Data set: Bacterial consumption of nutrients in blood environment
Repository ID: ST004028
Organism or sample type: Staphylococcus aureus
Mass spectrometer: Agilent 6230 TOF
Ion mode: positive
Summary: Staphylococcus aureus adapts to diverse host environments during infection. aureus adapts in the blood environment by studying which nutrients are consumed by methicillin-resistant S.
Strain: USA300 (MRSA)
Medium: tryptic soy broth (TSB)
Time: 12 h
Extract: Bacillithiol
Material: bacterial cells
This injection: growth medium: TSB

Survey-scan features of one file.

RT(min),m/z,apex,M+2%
4.90,371.322,7.6e3,-
4.90,532.291,7.3e3,-
4.90,539.327,6.1e3,-
4.92,127.074,1.8e4,-
4.92,358.237,1.6e4,-
4.92,116.118,1.2e4,-
4.92,244.269,8.4e3,-
4.92,386.305,7.5e3,-
4.92,359.237,6.9e3,-
4.92,726.466,6.7e3,-
4.92,431.104,5.7e3,-
4.94,371.125,2.1e4,-
4.94,200.241,1.4e4,-
4.94,61.048,1.2e4,-
4.94,247.223,1.0e4,-
4.94,402.362,8.9e3,-
4.94,199.132,7.5e3,-
4.94,384.352,6.0e3,-
4.95,202.221,4.9e4,-
4.95,108.042,3.5e4,-
4.95,99.041,8.8e3,-
4.95,359.134,6.2e3,-
4.97,302.312,5.1e4,-
4.97,315.192,3.9e4,-
4.97,138.054,3.3e4,-
4.97,61.044,1.1e4,-
4.99,150.129,3.9e4,-
4.99,412.153,1.7e4,-
4.99,341.266,1.4e4,-
4.99,520.344,1.1e4,-
4.99,377.212,6.4e3,-
5.00,214.258,2.5e4,-
5.00,242.136,9.3e3,-
5.00,327.206,5.8e3,-
5.02,230.253,3.6e4,-
5.02,598.378,1.5e4,-
5.02,247.104,1.2e4,-
5.02,355.234,8.3e3,-
5.02,389.143,7.2e3,-
5.02,319.246,6.0e3,-
5.02,522.320,5.9e3,-
5.02,280.145,5.9e3,-
5.04,173.033,3.2e4,-
5.04,288.296,2.7e4,-
5.04,207.066,1.6e4,-
5.04,97.017,1.3e4,-
5.04,472.274,7.2e3,-
5.04,256.305,7.1e3,-
5.05,575.297,8.3e3,-
5.05,408.321,7.9e3,-
5.07,182.122,2.1e4,-
5.07,436.213,7.2e3,-
5.07,283.149,7.1e3,-
5.07,162.147,6.5e3,-
5.07,206.194,5.7e3,-
5.09,80.049,4.1e4,-
5.09,430.169,1.1e4,-
5.09,309.141,1.0e4,-
5.09,83.055,1.0e4,-
5.10,596.274,2.6e4,-
5.10,574.292,2.0e4,-
5.10,326.154,1.0e4,-
5.10,450.184,7.3e3,-
5.12,560.526,1.6e4,-
5.12,465.262,8.2e3,-
5.12,419.163,8.2e3,-
5.12,364.189,6.3e3,-
5.12,795.520,6.0e3,-
5.14,104.107,1.7e4,-
5.14,228.142,1.6e4,-
5.14,257.118,1.5e4,-
5.14,257.175,1.5e4,-
5.14,314.239,1.3e4,-
5.14,184.208,6.4e3,-
5.14,423.233,6.2e3,-
5.14,130.091,5.8e3,-
5.15,210.112,1.8e4,-
5.15,196.101,1.1e4,-
5.15,242.255,8.8e3,-
5.15,148.127,8.1e3,-
5.15,360.330,5.8e3,-
5.17,325.096,1.7e4,-
5.17,88.109,1.6e4,-
5.17,158.967,9.5e3,-
5.17,211.112,9.2e3,-
5.17,381.194,7.8e3,-
5.17,191.144,7.6e3,-
5.17,640.280,5.6e3,-
5.19,192.175,1.4e4,-
5.19,263.184,1.1e4,-
5.19,222.120,7.1e3,-
5.20,559.523,3.9e4,-
5.20,569.317,1.1e4,-
5.20,178.130,9.5e3,-
5.20,562.248,7.8e3,-
5.20,408.194,6.8e3,-
5.20,559.355,6.5e3,-
5.20,377.205,6.2e3,-
5.20,588.556,6.0e3,-
5.22,435.207,2.4e4,-
5.22,1073.716,2.1e4,-
5.22,561.237,1.8e4,-
5.22,203.158,1.0e4,-
5.22,418.265,9.3e3,-
5.22,401.214,7.2e3,-
5.22,403.211,6.6e3,-
5.24,537.399,2.8e4,-
5.24,406.336,2.7e4,-
5.24,232.210,8.3e3,-
5.24,342.273,7.0e3,-
5.24,494.207,6.6e3,-
5.24,340.288,5.7e3,-
5.25,339.214,2.8e4,-
5.25,318.306,1.8e4,-
5.25,97.010,1.4e4,-
5.25,188.074,1.2e4,-
5.25,444.264,7.4e3,-
5.25,356.281,7.3e3,-
5.25,769.305,6.4e3,-
5.25,264.194,5.8e3,-
5.27,183.189,2.1e4,-
5.27,447.173,1.7e4,-
5.27,340.224,8.3e3,-
5.27,330.069,7.9e3,-
5.27,554.306,5.6e3,-
5.29,453.222,3.5e4,-
5.29,246.248,2.6e4,-
5.29,539.329,7.0e3,-
5.29,107.048,6.2e3,-
5.29,367.014,6.2e3,-
5.29,779.493,6.1e3,-
5.29,302.128,6.0e3,-
5.29,320.251,5.9e3,-
5.29,319.143,5.7e3,-
5.30,168.102,2.6e4,-
5.30,490.226,1.8e4,-
5.30,149.068,1.6e4,-
5.30,496.117,1.3e4,-
5.30,210.056,1.1e4,-
5.30,388.997,9.5e3,-
5.30,502.300,6.4e3,-
5.30,542.263,6.2e3,-
5.32,348.165,4.9e4,-
5.32,226.149,1.9e4,-
5.32,212.135,1.8e4,-
5.32,514.222,1.3e4,-
5.32,488.212,1.2e4,-
5.32,331.040,9.9e3,-
5.32,220.160,9.5e3,-
5.32,202.148,9.1e3,-
5.32,565.375,8.9e3,-
5.32,333.262,8.0e3,-
5.32,451.310,7.9e3,-
5.32,679.442,6.2e3,-
5.34,218.196,3.8e4,-
5.34,617.096,1.9e4,-
5.34,481.274,1.7e4,-
5.34,639.078,1.3e4,-
5.34,334.187,8.4e3,-
5.34,925.132,8.0e3,-
5.35,859.188,3.4e4,-
5.35,595.114,2.7e4,-
5.35,881.170,2.3e4,-
5.35,189.141,2.0e4,-
5.35,903.151,1.3e4,-
5.35,837.208,1.2e4,-
5.35,157.172,1.2e4,-
5.35,323.140,1.0e4,-
5.35,503.193,1.0e4,-
5.35,595.380,9.1e3,-
5.35,458.381,7.1e3,-
5.35,264.245,6.5e3,-
5.35,1045.570,6.2e3,-
5.35,466.324,5.6e3,-
5.37,256.052,4.8e4,15
5.37,493.023,3.1e4,-
5.37,482.279,1.6e4,-
5.37,460.294,1.5e4,-
5.37,185.109,1.1e4,-
5.37,342.268,8.5e3,-
5.39,219.118,3.2e4,-
5.39,442.094,2.5e4,-
5.39,464.076,2.3e4,-
5.39,478.295,1.8e4,-
5.39,486.057,1.8e4,-
5.39,295.293,1.1e4,-
5.39,184.092,1.0e4,-
5.39,229.140,9.0e3,-
5.39,794.094,9.0e3,-
5.39,260.264,8.8e3,-
5.39,496.309,8.5e3,-
5.39,245.191,8.5e3,-
5.39,57.070,7.9e3,-
5.39,364.171,7.7e3,-
5.39,596.383,6.9e3,-
5.39,381.229,6.8e3,-
5.39,483.271,6.7e3,-
5.40,416.236,5.1e4,-
5.40,218.109,1.8e4,-
5.40,195.120,1.4e4,-
